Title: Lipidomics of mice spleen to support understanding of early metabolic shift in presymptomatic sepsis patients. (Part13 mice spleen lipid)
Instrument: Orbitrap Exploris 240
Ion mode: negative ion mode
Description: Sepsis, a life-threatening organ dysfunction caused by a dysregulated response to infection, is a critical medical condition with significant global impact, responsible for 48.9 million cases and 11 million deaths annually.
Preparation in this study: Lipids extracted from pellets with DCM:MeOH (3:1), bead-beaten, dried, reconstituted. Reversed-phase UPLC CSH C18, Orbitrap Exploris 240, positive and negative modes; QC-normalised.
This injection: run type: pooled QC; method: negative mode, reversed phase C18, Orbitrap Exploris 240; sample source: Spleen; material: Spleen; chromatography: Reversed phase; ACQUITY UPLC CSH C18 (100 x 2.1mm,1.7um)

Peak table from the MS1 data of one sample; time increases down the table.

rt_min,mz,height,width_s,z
13.69,1211.153,4.6e5,6,1
13.69,1129.264,4.4e5,3,1
13.69,1413.159,3.6e5,6,-
13.69,1417.155,3.0e5,5,-
13.71,1254.148,9.0e5,11,1
13.71,1324.106,7.4e5,5,-
13.71,1253.154,4.6e5,5,-
13.71,1385.165,3.7e5,10,-
13.71,1241.164,2.9e5,5,-
13.72,780.591,8.1e5,5,1
13.72,206.973,7.8e5,16,-
13.72,754.575,3.1e5,5,-
13.73,1009.130,1.2e6,12,1
13.73,1441.187,3.5e5,15,-
13.73,1443.183,2.8e5,14,-
13.74,1206.059,1.6e6,5,1
13.74,1205.060,1.1e6,5,-
13.74,1065.222,6.9e5,3,1
13.74,1251.065,6.5e5,5,1
13.74,1084.148,3.6e5,4,-
13.74,1078.117,2.9e5,3,1
13.74,936.670,2.7e5,3,-
13.75,1296.110,1.0e6,5,1
13.75,1295.107,7.5e5,4,-
13.75,1086.218,7.4e5,4,1
13.75,1382.218,5.1e5,16,-
13.75,1337.069,5.0e5,5,-
13.75,1330.198,4.8e5,14,-
13.75,249.978,4.0e5,15,-
13.75,1076.113,3.2e5,3,-
13.76,1432.117,4.8e5,13,-
13.77,521.083,1.5e6,5,1
13.77,661.110,8.5e5,5,1
13.77,977.231,6.8e5,5,1
13.77,1040.123,5.8e5,5,-
13.77,1050.151,5.1e5,5,1
13.77,1182.203,4.7e5,5,-
13.77,964.211,4.3e5,5,-
13.77,1324.309,3.1e5,5,1
13.77,1384.078,2.9e5,5,1
13.77,1025.266,2.7e5,5,-
13.78,968.227,2.7e6,4,1
13.78,1154.187,2.4e6,11,1
13.78,861.184,1.4e6,5,1
13.78,1191.098,8.9e5,10,1
13.78,1194.099,7.7e5,4,1
13.78,1041.123,6.3e5,3,1
13.78,1338.070,6.3e5,6,1
13.78,1024.197,4.6e5,5,-
13.78,1027.245,4.5e5,9,1
13.78,1032.158,4.4e5,5,-
13.78,1390.002,3.9e5,7,1
13.78,1186.189,3.4e5,5,-
13.79,235.926,3.9e5,14,-
13.79,1216.143,3.5e5,9,-
13.79,1204.098,3.0e5,4,-
13.79,1215.138,2.8e5,3,-
13.80,878.126,8.3e5,3,-
13.80,879.123,7.7e5,3,-
13.80,1077.190,5.8e5,4,1
13.80,1203.282,5.0e5,3,1
13.80,1174.112,3.3e5,3,1
13.82,1039.215,2.6e6,5,1
13.82,311.169,3.8e5,15,-
13.82,787.074,3.0e5,7,-
13.82,997.076,2.9e5,7,-
13.83,1324.108,1.2e6,4,1
13.83,664.589,1.0e6,4,1
13.83,1323.107,8.5e5,4,-
13.83,628.544,3.8e5,3,-
13.84,567.088,2.7e6,3,1
13.84,638.573,1.7e6,3,1
13.84,1055.048,7.4e5,4,1
13.84,1069.278,5.9e5,3,1
13.84,772.586,5.3e5,5,1
13.84,851.110,3.1e5,5,-
13.84,655.563,2.9e5,3,-
13.84,1013.128,2.8e5,5,-
13.84,1399.032,2.6e5,5,1
13.85,1091.222,2.5e6,4,1
13.85,1145.094,2.3e6,5,1
13.85,461.116,2.1e6,4,1
13.85,844.643,2.1e6,4,1
13.85,922.659,1.7e6,5,1
13.85,803.105,1.4e6,4,1
13.85,859.690,1.2e6,5,1
13.85,1010.131,1.1e6,4,1
13.85,1009.130,1.0e6,5,-
13.85,507.121,9.7e5,4,1
13.85,1193.098,9.5e5,10,-
13.85,893.155,9.5e5,4,-
13.85,894.156,9.3e5,4,1
13.85,1173.228,7.5e5,3,1
13.85,871.662,7.2e5,5,1
13.85,990.645,5.6e5,4,1
13.85,1114.229,4.7e5,4,-
13.85,1379.109,4.1e5,4,1
13.85,1185.327,2.8e5,4,1
13.86,1165.211,6.2e5,4,1
13.86,1433.118,3.2e5,12,-
13.86,984.628,2.8e5,3,-
13.87,1247.219,1.9e6,5,1
13.87,1162.225,1.4e6,5,-
13.87,1414.164,5.3e5,5,1
13.87,1280.292,5.1e5,4,-
13.87,1471.346,4.5e5,3,-
13.87,1440.191,3.2e5,7,-
13.88,1263.139,2.1e6,9,1
13.88,896.643,7.8e5,3,-
13.88,818.628,7.6e5,3,1
13.88,1472.346,7.2e5,3,1
13.88,1206.061,5.5e5,6,-
13.88,1354.200,5.1e5,4,-
13.88,1474.124,4.8e5,9,1
13.88,1417.155,4.1e5,5,1
13.88,1331.204,3.3e5,12,-
13.88,833.674,3.1e5,3,-
13.88,1383.873,2.9e5,3,-
13.88,1384.211,2.9e5,7,-
13.89,1379.221,5.9e5,7,1
13.89,1356.191,4.6e5,4,-
13.89,1305.209,4.3e5,4,1
13.90,680.575,1.8e6,5,-
13.90,1429.118,1.5e6,19,1
13.90,1427.118,8.5e5,18,-
13.90,707.594,8.5e5,3,-
13.90,682.574,7.7e5,3,-
13.90,1193.222,4.9e5,3,1
13.90,806.606,4.6e5,3,-
13.90,1313.176,4.0e5,4,-
13.90,1208.061,3.9e5,6,-
13.90,1187.326,3.8e5,5,-
13.90,1389.165,2.9e5,15,-
13.91,1337.195,9.3e5,10,-
13.91,1071.167,7.5e5,6,-
13.92,1327.191,2.1e6,12,1
13.92,1261.284,1.1e6,3,1
13.92,894.156,1.0e6,4,-
13.92,664.588,9.5e5,6,-
13.92,1350.199,9.1e5,5,-
13.92,1322.270,5.6e5,6,-
13.92,1377.184,5.1e5,5,-
13.94,1248.501,2.8e6,3,1
13.94,299.044,2.6e6,3,-
13.94,1026.250,2.3e6,4,1
13.94,1248.119,2.2e6,3,-
13.94,1248.463,1.9e6,3,-
13.94,1273.304,1.7e6,4,1
13.94,203.074,1.4e6,4,-
13.94,1271.222,7.4e5,11,-
13.94,311.833,7.4e5,3,-
13.94,653.089,6.7e5,5,-
13.94,312.332,6.6e5,3,-
13.94,304.914,6.3e5,8,-
13.94,1302.215,6.3e5,8,1
13.94,1387.166,5.7e5,10,-
13.94,803.196,4.7e5,8,-
13.95,522.083,2.5e6,3,1
13.95,1011.199,2.3e6,11,1
13.95,845.675,2.1e6,5,1
13.95,935.111,1.3e6,5,1
13.95,242.943,1.1e6,6,-
13.95,877.212,9.6e5,5,1
13.95,312.083,7.0e5,3,-
13.95,201.071,6.5e5,5,-
13.95,1364.184,6.2e5,6,-
13.95,288.937,4.6e5,5,-
13.96,1101.261,2.7e6,4,1
13.96,1326.192,1.8e6,12,-
13.96,1276.303,1.3e6,5,1
13.96,1349.199,1.1e6,4,-
13.96,1102.186,9.9e5,12,-
13.96,1281.293,6.0e5,9,-
13.96,371.066,5.6e5,11,-
13.98,1180.174,2.4e6,8,1
13.98,671.099,1.3e6,4,1
13.98,1149.093,8.8e5,3,-
13.98,1380.222,5.3e5,13,-
13.98,1191.099,4.6e5,3,1
13.98,1332.167,3.1e5,7,-
13.99,1183.268,1.1e6,3,1
13.99,1338.193,9.7e5,11,1
13.99,1206.065,8.9e5,4,1
13.99,1323.107,7.5e5,3,1
13.99,1205.068,5.8e5,4,-
13.99,1296.116,5.4e5,4,1
13.99,1382.217,4.8e5,29,-
13.99,1252.070,4.5e5,5,-
13.99,1016.199,4.1e5,3,-
13.99,1388.166,4.0e5,10,1
13.99,1055.052,3.1e5,6,-
14.00,1253.068,5.7e5,3,-
14.00,1164.223,4.9e5,3,-
14.00,1194.160,4.3e5,4,1
14.02,1131.133,4.3e5,7,1
14.02,1384.209,2.9e5,3,-
14.03,1041.232,7.2e5,3,-
14.03,249.978,5.7e5,13,-
14.03,1114.228,4.3e5,5,-
14.03,465.111,3.2e5,3,-
14.03,806.104,3.1e5,5,2
14.03,881.142,2.8e5,3,-
14.04,1233.261,1.9e6,4,1
14.04,995.078,1.2e6,7,1
14.04,1144.133,8.3e5,4,-
14.04,1122.238,6.4e5,3,1
14.04,637.589,3.6e5,5,-
14.04,1043.082,3.2e5,5,1
14.06,1146.135,1.0e6,3,-
14.06,1125.209,8.2e5,4,1
14.06,1148.133,5.5e5,3,1
14.06,749.135,5.3e5,5,1
14.06,812.127,3.0e5,4,-
14.06,297.153,2.9e5,11,-
14.07,811.126,3.6e5,5,-
14.07,1291.163,2.7e5,10,-
14.10,1372.155,8.1e5,16,-
14.10,1405.128,3.6e5,5,1
14.12,935.111,9.5e5,6,-
14.12,936.112,9.1e5,6,1
14.12,1277.300,5.4e5,3,1
14.12,678.604,4.8e5,4,1
14.12,1214.128,3.7e5,6,1
14.12,692.620,3.4e5,3,1
14.12,953.121,3.2e5,5,-
14.12,756.591,3.1e5,6,-
14.13,1153.188,2.8e6,5,1
14.13,1229.205,2.2e6,5,1
14.13,1151.191,1.9e6,5,1
14.13,1181.196,5.3e5,3,-
14.13,1183.199,4.4e5,5,1
14.13,1139.240,4.4e5,3,1
14.13,1422.178,3.8e5,7,1
14.13,1225.221,3.7e5,5,1
14.13,1204.099,3.4e5,5,-
14.13,954.123,3.2e5,5,-
14.13,652.588,3.1e5,3,-
14.14,1373.166,5.1e5,7,1
14.14,1344.161,4.7e5,6,1
14.15,842.672,2.3e6,4,1
14.15,389.076,9.8e5,5,-
14.15,435.082,5.1e5,6,-
14.15,910.659,4.5e5,3,1
14.15,235.926,3.9e5,10,-
14.15,1343.157,3.4e5,6,-
14.16,1090.126,1.6e6,4,1
14.16,1320.258,1.3e6,3,1
14.16,1242.238,1.3e6,3,1
14.16,1241.238,8.4e5,3,-
14.16,996.078,8.3e5,5,-
14.16,832.646,5.9e5,3,-
14.16,1285.194,5.8e5,3,1
14.16,998.075,4.5e5,3,-
14.16,311.169,4.5e5,14,-
14.16,1259.179,3.6e5,2,1
14.16,1283.191,3.1e5,5,1
14.17,521.082,2.7e6,4,1
14.17,611.133,7.2e5,7,1
14.17,1071.167,5.7e5,9,1
14.17,1362.210,3.5e5,3,1
14.18,1145.096,1.3e6,8,-
14.18,1145.203,1.0e6,3,1
14.18,1402.183,9.1e5,4,-
14.18,1143.206,7.3e5,3,1
14.18,1192.100,4.8e5,6,-
14.18,1018.741,2.8e5,3,-
14.20,1146.096,2.1e6,6,1
14.20,1101.190,2.1e6,8,1
14.20,1417.150,1.1e6,14,1
14.20,1009.131,7.1e5,5,1
14.20,1193.098,6.3e5,5,1
14.20,1174.203,5.1e5,8,-
14.20,596.101,4.5e5,8,-
14.20,1207.066,3.5e5,10,-
14.20,1406.183,3.4e5,6,-
14.20,728.108,2.9e5,10,-
14.21,1353.191,2.8e6,14,1
14.21,747.136,1.1e6,6,1
14.21,1335.304,1.0e6,3,1
14.21,1420.237,7.2e5,6,1
14.21,1334.304,6.5e5,3,-
14.21,877.215,4.7e5,6,-
14.21,1263.141,4.4e5,11,-
14.21,787.075,4.1e5,5,-
14.21,1435.312,4.0e5,4,-
14.21,1315.195,4.0e5,5,-
14.21,1437.309,3.9e5,3,-
14.21,288.936,3.8e5,6,-
14.21,1437.209,3.8e5,9,1
14.21,951.163,3.6e5,10,-
14.22,1101.271,2.4e6,4,1
14.22,1323.116,2.4e6,4,1
14.22,1414.153,2.2e6,11,1
14.22,298.047,2.1e6,4,-
14.22,1099.272,2.1e6,4,1
14.22,1321.537,2.0e6,4,1
14.22,1347.323,1.8e6,4,1
14.22,299.043,1.6e6,4,-
14.22,1321.122,1.5e6,3,-
14.22,1413.152,1.5e6,6,-
14.22,203.087,1.5e6,4,-
14.22,951.233,1.4e6,4,1
14.22,1431.118,9.9e5,16,1
14.22,671.100,8.8e5,4,1
14.22,803.196,8.3e5,3,1
14.22,203.074,7.9e5,5,-
14.22,330.838,7.4e5,4,-
14.22,1424.204,6.8e5,3,-
14.22,1473.124,6.0e5,7,1
14.22,330.338,5.4e5,3,-
14.22,878.216,5.3e5,4,1
14.22,330.588,5.2e5,3,-
14.22,1366.212,4.9e5,7,-
14.22,995.665,4.6e5,5,-
14.22,331.087,4.0e5,3,-
14.22,730.179,3.6e5,25,-
14.22,1083.151,3.3e5,6,1
14.22,1235.244,3.3e5,5,-
14.22,201.071,3.2e5,6,-
14.22,678.605,3.1e5,3,-
14.23,1337.268,2.0e6,4,-
14.23,445.085,1.8e6,3,-
14.23,1129.264,1.3e6,5,1
14.23,1428.117,1.1e6,19,-
14.23,1403.186,8.0e5,6,1
14.23,1375.251,6.1e5,5,1
14.23,508.122,4.8e5,6,-
14.23,1447.219,4.5e5,3,1
14.23,727.108,4.3e5,8,-
14.23,447.081,4.1e5,3,-
14.23,731.177,3.9e5,6,-
14.24,1131.263,1.6e6,5,1
14.24,927.678,1.1e6,5,1
14.24,1039.216,8.5e5,5,1
14.24,463.114,5.0e5,5,-
14.24,819.156,4.2e5,11,-
14.24,1429.320,4.0e5,7,1
14.24,1436.310,3.9e5,5,-
14.24,1213.257,2.9e5,8,-
14.25,1352.317,8.3e5,6,1
14.25,817.157,4.8e5,12,-
14.25,1042.214,3.6e5,3,-
14.25,594.123,3.3e5,48,-
14.25,1489.083,2.7e5,3,1
14.25,1264.252,2.6e5,6,-
14.26,1412.210,9.2e5,7,-
14.26,1402.207,7.1e5,4,-
14.26,897.152,6.6e5,6,-
14.26,1410.216,5.6e5,5,1
14.26,1243.244,4.8e5,8,1
14.26,818.158,4.4e5,11,-
14.26,849.660,2.8e5,3,-
14.27,1444.249,1.1e6,5,1
14.27,1363.209,9.9e5,12,-
14.27,595.100,6.7e5,8,-
14.27,1365.210,5.6e5,10,-
14.27,597.099,2.9e5,6,-
14.27,1320.260,2.7e5,6,-
14.28,1326.200,8.4e5,7,1
14.28,1163.161,6.5e5,5,1
14.28,1443.257,6.1e5,4,-
14.28,1329.194,5.0e5,9,1
14.28,1287.188,4.5e5,5,1
14.29,893.155,2.4e6,6,1
14.29,1143.206,8.3e5,4,1
14.29,1325.204,6.1e5,9,-
14.29,1283.193,4.5e5,11,1
14.29,806.104,3.1e5,8,1
14.30,1257.287,1.3e6,4,1
14.30,803.105,9.0e5,8,-
14.30,297.153,2.8e5,12,-
14.31,1185.325,5.4e5,4,1
14.31,325.184,5.1e5,124,-
14.31,1258.149,4.6e5,5,1
14.31,1276.213,3.5e5,5,1
14.31,1405.120,3.4e5,4,1
14.31,1481.142,3.3e5,6,1
14.31,1242.239,3.2e5,10,-
14.31,1206.072,2.6e5,7,-
14.32,1271.182,2.6e5,3,-
14.34,1359.187,5.7e5,17,1
14.35,1307.276,1.5e6,3,1
14.35,1345.161,1.0e6,8,-
14.37,1347.159,6.9e5,7,1
14.37,1343.161,5.7e5,10,1
14.37,1373.158,4.6e5,14,1
14.37,1355.289,4.2e5,10,-
14.38,709.610,2.6e6,3,1
14.38,760.607,9.6e5,4,1
14.38,1421.172,9.3e5,12,1
14.38,1384.278,5.3e5,8,1
14.38,705.597,3.8e5,3,1
14.38,781.508,2.7e5,3,-
14.39,1281.282,3.9e5,15,1
14.39,791.537,2.7e5,3,-
14.40,1356.285,5.1e5,9,1
14.41,924.674,1.3e6,4,1
14.41,846.659,1.1e6,4,1
14.41,656.575,9.0e5,3,1
14.41,1346.160,7.9e5,8,-
